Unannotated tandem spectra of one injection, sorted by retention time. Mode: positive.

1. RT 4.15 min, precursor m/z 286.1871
146.0613 7
156.0834 5
158.0620 17
159.0695 58
160.0733 6
162.0559 19
172.0768 19
173.0797 6
174.0564 9
175.0649 16
176.0707 12
183.0711 13
184.0767 47
185.0836 17
188.0740 14
196.0750 4
198.0924 57
199.0956 10
212.1086 10
226.1272 4
284.2047 5
286.1831 100

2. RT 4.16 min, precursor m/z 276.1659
146.0619 11
147.0671 10
148.0701 4
159.0680 17
160.0735 8
161.0731 3
162.0560 5
175.0645 88
176.0657 14
186.0923 6
188.0710 14
189.0794 6
202.0868 12
273.2086 8
274.1836 100
276.1637 26

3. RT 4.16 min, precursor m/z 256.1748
119.0736 9
132.0835 5
142.9572 6
146.0630 20
147.0728 16
147.1331 7
159.0692 100
160.0763 14
168.0929 5
171.0671 6
172.0776 37
174.0563 5
175.0647 100
184.0760 49
185.0823 26
186.0584 85
187.0573 8
188.0750 27
189.0813 9
198.0908 6
212.1176 8
256.1730 53

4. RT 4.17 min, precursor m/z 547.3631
158.0603 3
172.0773 5
173.0689 3
186.0981 4
198.0997 3
260.1664 13
261.1709 3
270.1906 5
271.1935 3
272.2071 4
286.1823 100
287.1837 29
288.1969 44
289.2064 7
379.2541 3

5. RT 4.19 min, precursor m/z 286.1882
146.0609 8
156.0809 9
158.0616 42
159.0685 73
160.0737 13
162.0556 23
172.0761 40
174.0542 11
175.0621 33
176.0709 11
183.0689 32
184.0765 100
185.0840 21
186.0714 10
188.0726 15
196.0746 11
197.0819 14
198.0917 83
199.0967 19
212.1072 15
240.1399 21
284.2011 11

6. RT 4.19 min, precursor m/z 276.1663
146.0633 12
147.0686 16
159.0679 13
172.0755 7
175.0639 100
176.0696 8
186.0908 7
188.0727 16
189.0795 6
202.0868 19
273.2051 11
274.1844 97

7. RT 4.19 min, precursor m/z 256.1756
132.0393 4
134.0686 5
146.0608 39
147.0701 15
156.0869 5
158.0621 14
159.0680 100
168.0823 14
169.0801 4
172.0778 74
173.0772 15
174.0559 17
175.0634 53
184.0760 45
185.0871 28
186.0589 66
188.0739 19
198.0987 7
200.0773 7
202.0905 9
203.9859 6
252.9862 5

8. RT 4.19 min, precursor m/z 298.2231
133.0814 10
147.0710 10
158.0600 10
159.0695 100
160.0716 25
170.0429 11
172.0742 81
173.0770 10
174.0812 11
175.0666 11
183.0707 12
186.0838 21
187.1165 10
188.0681 21
198.0895 14
199.1170 11
200.1014 10
210.0848 14
223.1612 9
224.1144 10
258.1524 10
296.2066 50

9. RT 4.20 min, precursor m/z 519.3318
147.1174 3
154.0945 4
158.0680 3
244.1530 3
258.1852 26
259.1846 9
260.1637 100
261.1651 13
274.1757 5
342.0312 4
372.0018 4
429.2102 4
433.1943 4

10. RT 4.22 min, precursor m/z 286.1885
130.0680 8
146.0575 10
156.0807 7
158.0626 26
159.0690 65
160.0783 15
162.0564 24
172.0768 41
173.0831 8
174.0591 11
175.0643 23
176.0711 9
183.0698 36
184.0774 92
185.0839 26
186.0782 10
188.0699 16
198.0933 100
199.0964 20
212.1084 12
226.1251 16
240.1376 10

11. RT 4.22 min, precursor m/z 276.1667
146.0604 8
147.0681 8
159.0701 11
174.0561 3
175.0649 100
176.0682 8
188.0729 14
189.0796 3
202.0879 17
273.2104 5
274.1841 49
276.1634 31

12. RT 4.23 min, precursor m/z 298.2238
122.0620 6
132.0394 7
145.0587 8
158.0601 10
159.0706 87
160.0452 8
172.0789 100
173.0801 26
174.0813 8
175.0642 11
186.0925 12
188.0770 12
197.1617 8
198.0846 7
199.0996 9
210.0892 6
211.1277 7
214.1138 9
215.1223 7
224.0955 9
282.1864 9
296.2018 12

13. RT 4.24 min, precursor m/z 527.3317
187.0632 8
199.0727 6
211.1361 6
258.1701 5
259.1573 5
260.1649 6
261.1827 7
270.1911 100
271.1971 7
272.2014 26
273.2151 4
283.1562 6
286.1844 8
357.1884 20
381.2595 8
382.2761 5

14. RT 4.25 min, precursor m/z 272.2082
158.0598 4
159.0700 100
160.0733 11
168.0828 7
172.0777 43
173.0825 9
175.0642 8
184.0782 67
185.0845 29
186.0905 16
188.0718 3
198.0935 7
270.1884 92

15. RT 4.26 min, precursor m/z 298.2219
90.0311 4
130.0621 3
145.0530 3
158.0603 5
159.0690 36
160.0736 7
161.1444 4
172.0784 61
173.0783 10
175.0669 3
184.0776 10
185.0870 3
186.0981 8
189.0838 4
197.0903 3
198.0897 14
200.0995 4
201.1196 7
210.0897 5
244.1733 4
296.2014 18
298.2192 100

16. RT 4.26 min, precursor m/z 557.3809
120.0494 5
172.0857 4
185.0821 4
187.0820 4
226.1328 4
227.1308 4
268.1827 3
270.1877 43
271.1911 19
272.2022 48
273.2033 13
274.1805 13
284.2013 8
285.2073 4
286.1837 100
287.1897 13
288.1939 34
298.2131 8
300.1971 8
307.0219 4
316.2146 3
405.9755 4

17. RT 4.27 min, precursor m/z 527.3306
91.0561 7
165.1009 5
172.0690 8
185.0908 8
188.0685 5
211.1334 17
221.0717 6
257.0685 6
258.1529 5
260.1664 7
270.1892 100
270.8388 4
271.1839 9
272.2031 22
273.1984 10
287.1931 5
315.1727 5
357.1840 4
358.2157 10
359.2057 7
381.2611 16
428.2871 8

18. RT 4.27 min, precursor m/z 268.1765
159.0694 35
160.0772 4
168.0836 12
172.0765 21
173.0826 3
184.0775 100
185.0857 44
186.0921 10
198.0915 9

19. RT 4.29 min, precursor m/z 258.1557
130.0665 3
133.0505 5
146.0629 21
147.0680 11
172.0741 3
174.0580 10
175.0637 94
176.0690 9
184.0774 4
186.0560 100
187.0589 18
188.0721 20
189.0816 5
200.0772 9
201.0760 5
202.0904 5
214.0869 4

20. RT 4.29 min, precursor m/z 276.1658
146.0647 6
147.0668 4
159.0687 16
160.0733 6
162.0563 5
172.0772 9
173.0814 5
175.0644 52
176.0671 7
186.0935 5
188.0713 12
202.0869 7
273.2078 12
274.1851 100
276.1671 11

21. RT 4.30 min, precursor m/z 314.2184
146.0604 9
154.0708 9
155.0217 12
158.0682 19
159.0707 100
160.0803 11
172.0746 17
175.0648 27
176.0633 10
183.0669 9
184.1307 10
185.0819 29
186.0767 10
188.0637 13
189.0795 12
197.1438 9
202.0832 15
210.0942 13
231.1153 10
272.1953 11
296.1956 14
298.2314 19

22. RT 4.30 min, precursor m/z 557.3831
159.0715 9
185.0868 4
187.0643 4
200.0992 4
226.1326 4
250.2261 4
270.1875 87
271.1917 18
272.2002 76
273.2025 15
274.1828 6
284.2071 6
285.2022 7
286.1806 100
287.1806 15
288.1979 39
379.3406 3

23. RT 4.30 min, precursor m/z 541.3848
270.1869 100
271.1901 14
272.2021 55
273.1986 10

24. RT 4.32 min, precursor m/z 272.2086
158.0618 4
159.0699 100
160.0728 11
168.0835 5
172.0773 59
173.0826 11
184.0778 78
185.0839 35
186.0907 14
198.0918 5
270.1882 95

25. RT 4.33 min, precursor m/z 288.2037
146.0615 7
158.0618 30
159.0689 100
160.0725 15
162.0552 25
172.0774 33
174.0565 7
175.0638 28
176.0704 10
183.0685 15
184.0758 38
185.0815 19
186.0849 30
188.0724 12
198.0924 56
199.0962 9
200.0994 6
212.1061 7
226.1248 10
240.1383 6
270.1900 6
286.1825 93

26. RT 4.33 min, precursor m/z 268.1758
159.0690 27
168.0822 9
172.0776 18
173.0813 3
184.0777 100
185.0844 47
186.0911 10
198.0916 10

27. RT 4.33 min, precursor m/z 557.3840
120.0491 4
121.0289 4
172.0799 5
183.0667 5
185.0904 4
187.0990 4
191.1664 6
216.1048 5
240.1259 4
270.1867 89
271.1909 25
272.2029 100
273.2045 13
284.1946 11
286.1791 81
287.1820 11
288.1988 51
289.1904 9
299.2087 4
320.9012 4
397.2374 4
414.1969 5

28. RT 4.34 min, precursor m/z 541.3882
270.1875 97
271.1917 16
272.2031 100
273.2057 10
286.1780 3

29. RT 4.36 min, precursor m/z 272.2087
158.0611 2
159.0701 40
160.0733 5
168.0821 3
172.0781 21
173.0819 4
175.0648 2
184.0777 26
185.0842 10
186.0906 5
198.0934 3
270.1886 30
272.2046 100

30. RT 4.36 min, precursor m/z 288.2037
158.0606 8
159.0695 37
160.0725 5
162.0567 10
172.0776 12
173.0832 2
174.0591 3
175.0639 9
176.0705 4
183.0696 3
184.0768 12
185.0854 3
186.0897 9
187.0958 2
188.0715 2
198.0934 14
199.0979 3
200.1084 2
212.1062 3
240.1437 3
286.1832 22
288.1995 100

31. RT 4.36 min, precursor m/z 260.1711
130.0691 5
146.0627 14
147.0685 20
174.0554 3
175.0631 100
176.0684 13
186.0579 18
187.0564 11
188.0719 16
189.0720 6
258.1481 16

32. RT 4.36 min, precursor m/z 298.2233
130.0618 5
158.0602 15
159.0679 100
160.0722 9
162.0516 13
172.0754 93
173.0822 28
174.0620 6
175.0560 5
176.0699 18
184.0753 9
185.0817 8
188.0726 6
197.0768 8
198.0911 27
200.1044 13
202.0876 6
210.0900 13
214.0855 5
226.1227 7
258.1830 6
296.2026 19

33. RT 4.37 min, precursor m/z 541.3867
159.0701 4
185.0879 5
270.1858 100
271.1904 21
272.2035 51
273.2057 12

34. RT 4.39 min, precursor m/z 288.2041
144.0460 4
146.0606 5
158.0608 23
159.0695 100
160.0731 11
162.0560 20
172.0768 27
173.0828 7
174.0584 4
175.0640 19
176.0688 7
183.0695 15
184.0762 42
185.0821 12
186.0886 25
188.0717 8
198.0926 50
199.0970 10
212.1077 7
226.1268 5
240.1377 6
286.1826 71

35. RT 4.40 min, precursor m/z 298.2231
145.0526 5
158.0608 4
159.0689 100
160.0736 21
161.0793 5
162.0648 5
172.0770 90
173.0828 27
175.0690 9
176.0715 14
184.0746 10
186.0882 9
196.0726 9
198.0960 10
199.1063 5
200.1105 7
202.0875 4
210.0875 15
212.1092 6
224.1047 6
226.1192 7
296.2039 35

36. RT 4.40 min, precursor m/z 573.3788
199.1017 3
272.2094 3
286.1825 100
287.1835 19
288.1946 61
289.2005 7
299.2155 3

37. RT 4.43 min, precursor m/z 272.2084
158.0607 3
159.0696 100
160.0733 11
168.0825 7
172.0780 55
173.0825 9
175.0639 17
184.0779 86
185.0840 34
186.0905 15
188.0706 4
198.0928 6
270.1881 93

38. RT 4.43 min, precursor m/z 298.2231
145.0526 2
146.0577 2
159.0682 29
160.0716 5
162.0557 2
172.0764 36
173.0802 12
183.0729 2
184.0773 5
185.0880 2
186.0921 2
187.0902 2
198.0925 6
199.0976 5
200.0769 3
210.0891 4
212.1114 3
214.1165 2
225.1078 2
228.1345 2
296.2026 10
298.2190 100

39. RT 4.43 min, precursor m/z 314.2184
144.0564 6
159.0685 41
160.0763 11
162.0577 15
172.0822 18
173.0805 13
174.0571 9
175.0637 24
176.0688 14
183.0698 5
184.0786 19
185.0880 6
188.0809 6
196.0710 10
198.0843 13
212.1057 8
214.1228 7
226.1274 7
230.1221 7
239.1194 7
296.2072 11
314.2143 100

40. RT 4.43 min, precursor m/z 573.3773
159.0675 3
286.1814 100
287.1853 12
288.1970 49
289.1998 5

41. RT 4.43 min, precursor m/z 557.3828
270.1862 66
271.1919 18
272.2010 62
273.2037 8
284.2066 5
286.1798 100
287.1869 14
288.1945 29
289.2022 11
298.2176 4

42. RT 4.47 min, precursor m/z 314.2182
101.9528 15
109.1019 9
117.0511 10
123.1275 9
143.0941 10
144.0411 9
158.0612 53
159.0665 100
162.0587 15
171.0751 10
172.0766 50
175.0640 61
183.0691 27
184.0782 57
185.0850 12
188.0728 39
196.0800 28
197.0836 13
199.0951 10
212.1129 24
216.1048 37
312.1985 26

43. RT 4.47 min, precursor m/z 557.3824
184.0685 4
185.0836 6
270.1873 100
271.1914 21
272.2022 65
273.2062 11
284.1996 9
285.2084 4
286.1824 67
287.1880 13
288.1959 31
289.2009 7

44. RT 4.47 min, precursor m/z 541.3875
270.1874 100
271.1927 12
272.2024 64
273.2067 9

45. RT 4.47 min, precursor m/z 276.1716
146.0629 5
147.0688 7
159.0681 7
160.0724 30
161.0762 11
172.0767 7
173.0783 9
174.0841 10
175.0643 59
176.0700 6
188.0723 10
273.2067 84
274.1916 100
276.1698 4

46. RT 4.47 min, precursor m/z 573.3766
160.0778 5
203.0947 8
240.1457 5
266.1816 6
267.2852 9
271.2073 10
272.2020 35
273.2121 23
273.2897 6
274.1967 8
284.2051 22
286.1807 100
287.1866 30
288.2000 86
289.2108 7
290.2141 6
298.2207 18
299.2204 19
300.2022 8
307.0324 7
335.9752 7
530.2159 6

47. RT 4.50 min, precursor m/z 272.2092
159.0708 100
160.0736 11
168.0830 5
172.0787 50
173.0827 12
184.0782 61
185.0842 29
186.0911 12
198.0927 3
270.1892 74

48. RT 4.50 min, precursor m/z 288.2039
130.0677 5
144.0456 6
146.0616 12
147.0702 8
158.0626 16
159.0700 100
160.0728 19
162.0561 24
172.0777 35
173.0862 7
175.0640 62
176.0691 10
183.0698 6
184.0783 22
185.0844 8
186.0893 32
188.0705 19
189.0804 6
198.0923 25
200.1048 6
270.1885 7
286.1839 55

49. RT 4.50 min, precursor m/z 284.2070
146.0593 14
147.0711 9
158.0598 28
159.0688 50
160.0759 17
162.0549 12
172.0779 49
173.0838 8
174.0592 10
175.0641 26
183.0691 23
184.0781 100
185.0872 13
186.0594 33
188.0712 16
198.0936 74
199.0997 14
200.0735 12
212.1154 8
226.1307 13
240.1401 10
284.2035 82

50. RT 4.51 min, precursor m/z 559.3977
270.1860 31
271.1908 7
272.2035 100
273.2069 13
286.1823 8
288.1969 40
289.2043 6

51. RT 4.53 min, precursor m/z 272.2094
159.0703 100
160.0737 9
172.0780 51
173.0829 11
184.0773 25
185.0840 10
186.0890 4
270.1874 25

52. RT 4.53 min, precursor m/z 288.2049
146.0619 4
147.0694 5
158.0620 9
159.0701 100
160.0722 10
162.0570 23
172.0770 21
173.0801 6
175.0649 32
176.0703 6
186.0911 23
187.0953 4
188.0736 9
200.1093 5
214.1236 5
270.1865 6
286.1860 9

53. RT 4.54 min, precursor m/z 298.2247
145.0520 4
158.0592 10
159.0693 78
160.0747 15
172.0777 100
173.0830 21
174.0867 4
184.0748 11
186.0913 9
198.0951 9
199.0968 4
200.1054 4
210.0953 8
216.0995 3
296.2034 21

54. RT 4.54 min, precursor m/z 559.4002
270.1872 36
271.1922 9
272.2021 100
273.2101 16
288.1979 70
289.1996 11
385.8362 4

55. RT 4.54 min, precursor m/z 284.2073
132.0394 5
146.0582 21
147.0648 9
159.0679 61
160.0779 9
162.0556 14
172.0743 40
173.0881 10
174.0554 30
175.0643 100
176.0707 7
183.0732 7
184.0766 51
185.0846 25
186.0599 98
188.0716 21
198.0946 34
200.0729 10
202.0915 10
214.1218 9
216.1050 6
226.1241 8

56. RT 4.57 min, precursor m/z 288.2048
130.0664 3
146.0606 5
147.0686 6
158.0620 10
159.0703 100
160.0721 10
162.0562 17
172.0765 24
173.0824 5
175.0643 33
176.0690 6
186.0911 22
188.0724 8
200.1073 4
270.1861 3
286.1855 11

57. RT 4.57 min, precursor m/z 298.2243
145.0544 1
158.0600 3
159.0692 33
160.0739 5
172.0773 36
173.0836 10
183.0682 2
184.0772 4
185.0838 2
186.0930 2
198.0924 4
200.1089 2
210.0932 2
212.1079 1
296.2036 5
298.2199 100

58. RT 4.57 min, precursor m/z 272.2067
145.0513 4
146.0641 8
158.0633 7
159.0691 100
160.0736 13
168.0807 12
172.0778 63
173.0813 25
174.0571 3
175.0645 32
184.0756 48
185.0841 39
186.0601 38
187.0622 4
188.0752 4
200.0835 3
270.1870 69

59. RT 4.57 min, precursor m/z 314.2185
130.0693 10
146.0644 11
158.0613 31
159.0694 100
160.0758 20
162.0542 17
172.0776 53
174.0583 11
175.0654 26
176.0746 8
183.0705 13
184.0763 61
185.0840 34
186.0916 14
188.0714 14
196.0790 17
198.0886 15
212.1059 14
216.1031 8
226.1232 13
296.2052 9
312.2053 8

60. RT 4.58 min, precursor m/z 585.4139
159.0715 4
288.1973 50
289.1996 6
296.2031 13
298.2188 100
299.2165 16
300.2200 7

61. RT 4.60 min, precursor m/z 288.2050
130.0654 3
144.0459 3
146.0612 7
147.0688 9
158.0618 12
159.0700 100
160.0722 10
162.0569 20
172.0776 31
173.0821 7
174.0591 3
175.0643 50
176.0679 8
186.0909 21
187.0928 4
188.0723 12
189.0789 3
200.1064 5
214.1232 5
270.1876 6
286.1852 15

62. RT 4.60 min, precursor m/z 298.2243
159.0697 81
160.0746 9
172.0777 100
173.0841 22
183.0707 3
184.0780 7
185.0859 5
186.0952 5
198.0908 9
199.0985 5
200.1017 3
210.0934 7
296.2036 14

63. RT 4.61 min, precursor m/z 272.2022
120.0423 4
146.0549 4
147.0662 5
159.0697 80
160.0725 8
168.0834 5
170.0680 4
172.0788 26
173.0841 9
174.0557 8
175.0668 26
184.0750 31
185.0836 13
186.0591 27
187.0831 6
188.0722 10
202.0788 3
211.1488 3
216.1003 3
229.1813 4
270.1856 47
272.1984 100

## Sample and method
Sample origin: Pseudomonas aeruginosa
MS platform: microTOF LC
Run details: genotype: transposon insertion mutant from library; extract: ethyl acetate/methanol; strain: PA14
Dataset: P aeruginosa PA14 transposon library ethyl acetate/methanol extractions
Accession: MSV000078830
